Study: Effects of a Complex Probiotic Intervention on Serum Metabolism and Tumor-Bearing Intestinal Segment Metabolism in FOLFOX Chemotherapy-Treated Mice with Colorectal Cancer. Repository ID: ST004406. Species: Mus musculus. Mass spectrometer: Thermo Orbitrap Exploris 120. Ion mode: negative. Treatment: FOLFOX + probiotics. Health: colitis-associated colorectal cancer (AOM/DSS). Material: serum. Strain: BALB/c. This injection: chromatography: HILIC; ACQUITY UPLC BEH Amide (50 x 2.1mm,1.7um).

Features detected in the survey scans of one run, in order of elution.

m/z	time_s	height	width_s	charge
871.687	103	1.7e6	5	1
298.068	103	1.3e6	13	-
112.985	103	9.3e5	22	-
242.996	103	8.8e5	4	-
785.577	103	7.9e5	4	1
593.370	103	5.1e5	3	-
496.245	103	5.1e5	18	-
87.735	103	4.7e5	5	-
813.607	103	3.4e5	5	-
267.107	103	3.1e5	4	-
817.640	103	2.8e5	3	-
852.534	103	2.7e5	7	-
115.003	103	2.6e5	13	-
542.335	103	2.6e5	5	-
82.393	103	2.5e5	5	-
329.151	103	2.4e5	13	-
88.004	103	2.1e5	13	-
293.174	104	1.1e6	22	1
87.045	104	9.2e5	11	-
285.206	104	8.9e5	5	-
122.975	104	5.2e5	14	-
103.035	104	4.8e5	5	-
275.102	104	4.0e5	3	-
283.986	104	3.0e5	3	-
87.846	104	2.3e5	4	-
820.496	104	2.0e5	6	-
859.599	104	2.0e5	5	-
281.238	104	1.8e5	6	-
256.235	105	1.3e6	85	-
819.538	105	1.2e6	6	1
726.520	105	1.0e6	9	1
131.034	105	8.2e5	17	-
594.377	105	5.9e5	4	2
116.972	105	3.0e5	12	-
546.390	105	2.8e5	5	-
345.169	105	2.6e5	3	-
142.050	105	2.4e5	19	-
880.613	105	1.9e6	3	1
744.561	105	9.2e5	5	1
129.055	105	6.2e5	15	-
835.511	105	5.0e5	7	1
580.862	105	4.8e5	4	1
773.576	105	4.1e5	5	1
882.598	105	3.7e5	3	-
520.375	105	2.8e5	7	-
133.050	105	1.9e5	5	-
245.101	105	1.8e5	3	-
76.394	105	1.8e5	5	-
641.086	105	1.6e5	3	-
190.647	105	1.5e5	3	-
602.269	105	1.4e5	4	-
112.987	105	1.4e5	5	-
176.038	106	1.9e6	3	-
182.075	106	1.8e6	3	-
188.092	106	1.2e6	3	-
219.058	106	1.0e6	3	-
84.843	106	9.6e5	6	-
84.396	106	8.0e5	6	-
685.524	106	7.4e5	9	1
859.556	106	6.5e5	5	1
139.092	106	6.1e5	3	-
73.029	106	6.0e5	21	-
335.100	106	4.0e5	5	-
221.055	106	3.8e5	3	-
919.565	106	3.7e5	5	-
190.396	106	3.0e5	6	-
205.159	106	2.2e5	3	-
819.491	106	2.2e5	7	-
325.183	106	1.9e5	5	-
300.199	106	1.8e5	3	-
84.954	106	1.6e5	3	-
843.580	106	1.8e6	5	1
819.621	106	1.3e6	3	-
282.251	106	7.9e5	86	-
706.445	106	6.0e5	3	-
83.063	106	4.5e5	6	-
130.087	106	3.0e5	5	-
566.380	106	2.8e5	5	-
80.391	106	2.6e5	7	-
181.086	106	2.5e5	3	-
241.216	106	2.4e5	13	-
262.092	106	2.3e5	13	-
750.538	107	1.2e6	9	-
531.315	107	1.1e6	3	1
283.066	107	3.9e5	17	-
912.595	107	3.9e5	4	-
640.413	107	3.3e5	5	-
518.359	107	3.0e5	5	-
83.174	107	2.1e5	5	-
783.561	107	2.1e5	5	-
269.211	107	1.7e5	11	-
614.452	108	1.5e6	3	1
803.587	108	1.5e6	3	1
701.557	108	1.3e6	3	1
602.452	108	1.2e6	3	1
642.483	108	1.0e6	3	1
947.657	108	5.5e5	3	-
673.526	108	4.5e5	5	1
908.561	108	4.1e5	3	-
177.040	108	4.1e5	11	-
